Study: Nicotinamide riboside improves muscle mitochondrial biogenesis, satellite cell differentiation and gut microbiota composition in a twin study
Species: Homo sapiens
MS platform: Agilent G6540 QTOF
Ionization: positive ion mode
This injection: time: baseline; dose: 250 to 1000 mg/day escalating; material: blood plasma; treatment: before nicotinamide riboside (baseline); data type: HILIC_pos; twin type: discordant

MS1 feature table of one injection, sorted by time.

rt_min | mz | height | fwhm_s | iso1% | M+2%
8.55 | 152.947 | 6.1e2 | 26 | - | -
8.57 | 235.000 | 1.2e3 | 7 | - | -
8.57 | 255.946 | 7.0e2 | 2 | - | -
8.58 | 123.055 | 4.7e2 | 4 | - | -
8.58 | 157.169 | 3.9e2 | 11 | - | -
8.59 | 384.348 | 9.3e2 | 13 | - | -
8.59 | 272.233 | 3.7e2 | 10 | - | -
8.60 | 284.295 | 8.4e2 | 12 | - | -
8.60 | 395.356 | 4.5e2 | 11 | - | -
8.60 | 136.931 | 4.4e2 | 14 | - | -
8.60 | 312.327 | 3.7e2 | 10 | - | -
8.61 | 239.148 | 5.8e2 | 2 | - | -
8.61 | 571.459 | 5.5e2 | 4 | - | -
8.61 | 538.540 | 4.4e2 | 4 | - | -
8.62 | 282.904 | 6.1e2 | 10 | - | -
8.62 | 195.185 | 4.4e2 | 6 | - | -
8.63 | 271.916 | 5.7e2 | 26 | - | -
8.64 | 244.193 | 6.6e2 | 5 | - | -
8.65 | 211.003 | 5.4e2 | 4 | - | -
8.65 | 322.284 | 5.1e2 | 15 | - | -
8.66 | 364.341 | 5.3e2 | 9 | - | -
8.66 | 584.472 | 3.8e2 | 20 | - | -
8.66 | 600.465 | 3.7e2 | 10 | - | -
8.69 | 483.406 | 5.9e2 | 6 | - | -
8.69 | 275.929 | 3.7e2 | 7 | - | -
8.70 | 243.287 | 4.6e2 | 23 | - | -
8.70 | 273.255 | 4.5e2 | 6 | - | -
8.71 | 708.507 | 6.2e2 | 23 | - | -
8.71 | 203.063 | 5.1e2 | 6 | - | -
8.72 | 527.434 | 4.3e2 | 20 | - | -
8.74 | 214.917 | 5.7e2 | 8 | - | -
8.75 | 380.336 | 5.9e2 | 6 | - | -
8.76 | 212.144 | 7.1e2 | 7 | - | -
8.76 | 111.055 | 5.3e2 | 8 | - | -
8.76 | 123.055 | 4.7e2 | 9 | - | -
8.77 | 199.133 | 5.5e2 | 16 | - | -
8.77 | 124.039 | 5.3e2 | 10 | - | -
8.77 | 393.290 | 4.7e2 | 16 | - | -
8.77 | 275.934 | 4.0e2 | 11 | - | -
8.77 | 628.496 | 3.8e2 | 7 | - | -
